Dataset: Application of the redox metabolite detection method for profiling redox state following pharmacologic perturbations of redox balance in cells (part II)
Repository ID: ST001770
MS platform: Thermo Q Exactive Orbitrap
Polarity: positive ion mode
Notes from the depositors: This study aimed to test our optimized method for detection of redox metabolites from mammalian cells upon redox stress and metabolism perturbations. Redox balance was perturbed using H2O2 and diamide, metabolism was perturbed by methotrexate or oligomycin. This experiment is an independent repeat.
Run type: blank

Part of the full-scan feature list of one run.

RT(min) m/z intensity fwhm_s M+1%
6.91 191.128 4.1e4 37 -
6.91 146.172 3.7e4 11 -
6.91 403.304 3.7e4 118 -
6.91 277.179 3.6e4 20 -
6.91 341.269 2.8e4 11 -
6.91 759.219 2.1e4 9 -
6.94 297.241 3.6e4 22 -
6.94 198.185 2.4e4 15 -
6.98 388.253 3.4e4 20 -
6.98 73.065 3.3e4 24 -
6.98 213.123 3.1e4 11 -
6.98 126.055 3.1e4 44 -
6.98 105.954 2.7e4 24 -
6.98 165.091 2.2e4 9 -
7.02 157.122 4.1e4 15 -
7.02 224.164 3.8e4 15 -
7.02 198.149 3.0e4 24 -
7.02 166.097 2.7e4 13 -
7.05 459.414 3.8e4 11 -
7.05 268.103 3.6e4 37 -
7.05 89.107 3.5e4 55 -
7.05 111.055 3.3e4 9 -
7.05 398.871 3.0e4 9 -
7.05 232.979 2.8e4 9 -
7.05 279.231 2.7e4 11 -
7.05 139.075 2.6e4 11 -
7.09 546.399 3.4e4 11 -
7.09 181.122 3.0e4 13 -
7.09 478.388 3.0e4 24 -
7.09 416.372 3.0e4 15 -
7.09 153.127 3.0e4 22 -
7.09 242.284 2.7e4 11 -
7.13 124.041 4.1e4 17 -
7.13 233.174 2.8e4 15 -
7.13 168.977 2.6e4 13 -
7.13 250.891 2.6e4 9 -
7.13 234.134 2.5e4 9 -
7.13 206.066 2.5e4 15 -
7.13 158.117 2.3e4 13 -
7.16 240.180 3.6e4 20 -
7.16 116.070 3.5e4 20 -
7.16 180.102 2.9e4 15 -
7.16 252.122 2.9e4 17 -
7.16 109.101 2.6e4 11 -
7.16 213.123 2.3e4 9 -
7.20 186.149 3.8e4 72 -
7.20 217.107 3.2e4 15 -
7.20 280.104 2.9e4 20 -
7.20 215.076 2.8e4 11 -
7.20 758.218 2.8e4 17 -
7.20 216.159 2.4e4 9 -
7.24 177.091 3.9e4 13 -
7.24 213.159 3.8e4 98 -
7.24 128.070 3.5e4 28 -
7.24 192.113 3.0e4 11 -
7.24 166.097 2.6e4 24 -
7.24 130.086 2.6e4 13 -
7.27 236.112 3.2e4 11 -
7.27 91.054 3.2e4 24 -
7.27 106.086 2.9e4 9 -
7.27 277.179 2.8e4 9 -
7.27 136.112 2.4e4 9 -
7.31 256.263 3.5e4 24 -
7.31 174.992 3.5e4 22 -
7.31 358.200 3.0e4 13 -
7.31 129.066 2.9e4 17 -
7.31 196.126 2.8e4 9 -
7.31 309.226 2.7e4 11 -
7.31 157.086 2.5e4 9 -
7.31 162.076 2.2e4 11 -
7.34 215.157 3.8e4 52 -
7.34 102.091 3.4e4 15 -
7.34 157.097 3.4e4 28 -
7.34 570.456 3.3e4 11 -
7.34 478.388 3.1e4 20 -
7.34 132.065 3.1e4 17 -
7.34 186.196 3.0e4 33 -
7.34 402.015 2.9e4 22 -
7.34 194.154 2.8e4 13 -
7.34 121.966 2.6e4 15 -
7.34 330.263 2.5e4 9 -
7.38 306.299 3.0e4 24 -
7.38 185.117 3.0e4 35 -
7.38 216.979 2.8e4 9 -
7.38 185.153 2.5e4 15 -
7.42 183.101 3.7e4 28 -
7.42 685.201 3.1e4 39 -
7.42 280.162 3.0e4 20 -
7.45 280.104 3.5e4 37 -
7.45 156.138 3.1e4 22 -
7.45 340.028 2.9e4 13 -
7.49 153.127 4.2e4 20 -
7.49 142.948 3.8e4 50 -
7.49 291.639 3.4e4 13 -
7.53 476.394 3.9e4 26 -
7.53 285.181 3.8e4 9 -
7.53 101.060 3.8e4 118 -
7.53 262.143 3.7e4 31 -
7.53 211.107 3.6e4 11 -
7.53 449.365 3.6e4 15 -
7.53 187.944 3.4e4 39 -
7.53 117.959 3.3e4 17 -
7.53 758.218 3.3e4 13 -
7.53 139.988 3.1e4 20 -
7.53 236.164 3.0e4 15 -
7.53 160.097 2.9e4 22 -
7.53 291.068 2.9e4 13 -
7.53 233.174 2.8e4 24 -
7.53 515.411 2.4e4 11 -
7.56 357.282 4.3e4 138 -
7.56 492.404 4.2e4 22 -
7.56 283.174 4.1e4 13 -
7.56 207.174 4.0e4 66 -
7.56 304.175 3.7e4 39 -
7.56 290.034 3.5e4 11 -
7.56 217.107 3.0e4 11 -
7.56 213.123 3.0e4 11 -
7.56 159.168 2.9e4 24 -
7.56 145.985 2.9e4 11 -
7.56 388.253 2.8e4 13 -
7.60 459.414 3.4e4 15 -
7.60 106.086 3.3e4 17 -
7.60 98.984 3.3e4 15 -
7.60 127.086 3.2e4 20 -
7.60 132.065 3.2e4 26 -
7.60 502.372 3.1e4 33 -
7.60 206.066 3.1e4 9 -
7.60 232.911 2.8e4 37 -
7.64 287.221 4.2e4 68 -
7.64 100.039 4.1e4 48 -
7.64 89.107 3.4e4 11 -
7.64 256.165 3.3e4 9 -
7.64 226.107 2.8e4 31 -
7.64 222.112 2.4e4 9 -
7.67 612.180 4.2e4 31 -
7.67 157.097 3.6e4 11 -
7.67 314.049 3.1e4 48 -
7.67 252.122 2.8e4 20 -
7.71 356.005 3.8e4 44 -
7.71 374.856 3.8e4 13 -
7.71 289.273 2.9e4 42 -
7.71 125.107 2.6e4 9 -
7.75 214.180 3.9e4 33 -
7.75 229.199 3.6e4 22 -
7.75 186.952 3.0e4 17 -
7.75 157.122 2.8e4 13 -
7.75 336.104 2.8e4 42 -
7.75 350.898 2.5e4 11 -
7.75 102.091 2.5e4 9 -
7.75 306.299 2.4e4 17 -
7.75 665.464 2.3e4 9 -
7.78 156.138 3.2e4 31 -
7.78 285.181 3.2e4 9 -
7.78 685.200 3.1e4 26 -
7.78 91.054 2.8e4 26 -
7.78 209.164 2.5e4 11 -
7.82 225.196 3.2e4 9 -
7.82 211.107 2.3e4 9 -
7.82 186.185 2.1e4 9 -
7.85 297.241 2.8e4 17 -
7.89 550.216 3.2e4 37 -
7.89 107.070 3.0e4 37 -
7.89 158.081 3.0e4 26 -
7.89 201.159 2.9e4 13 -
7.89 354.284 2.3e4 9 -
7.93 155.118 3.6e4 33 -
7.93 159.168 3.5e4 20 -
7.93 206.066 3.4e4 11 -
7.93 73.065 2.8e4 11 -
7.93 174.992 2.8e4 15 -
7.96 358.200 4.1e4 13 -
7.96 98.984 3.7e4 15 -
7.96 185.117 3.2e4 11 -
7.96 136.112 3.2e4 9 -
7.96 222.950 3.1e4 17 -
7.96 312.227 2.9e4 28 -
7.96 340.028 2.8e4 28 -
7.96 247.226 2.6e4 15 -
7.96 228.123 2.6e4 13 -
7.96 546.399 2.5e4 22 -
7.96 275.175 2.4e4 22 -
7.96 236.897 1.9e4 9 -
8.00 193.158 4.1e4 92 -
8.00 416.372 3.1e4 15 -
8.04 394.352 4.0e4 17 -
8.04 142.948 3.8e4 66 -
8.04 181.031 3.3e4 22 -
8.04 143.039 2.9e4 22 -
8.07 207.159 4.0e4 15 -
8.07 350.326 3.6e4 15 -
8.07 758.218 3.3e4 63 -
8.07 273.253 2.9e4 31 -
8.07 341.269 2.6e4 11 -
8.07 239.128 2.3e4 15 -
8.11 180.102 3.8e4 52 -
8.11 272.258 3.7e4 15 -
8.11 215.094 3.6e4 9 -
8.11 371.314 3.2e4 15 -
8.11 125.107 3.2e4 20 -
8.11 229.199 3.1e4 13 -
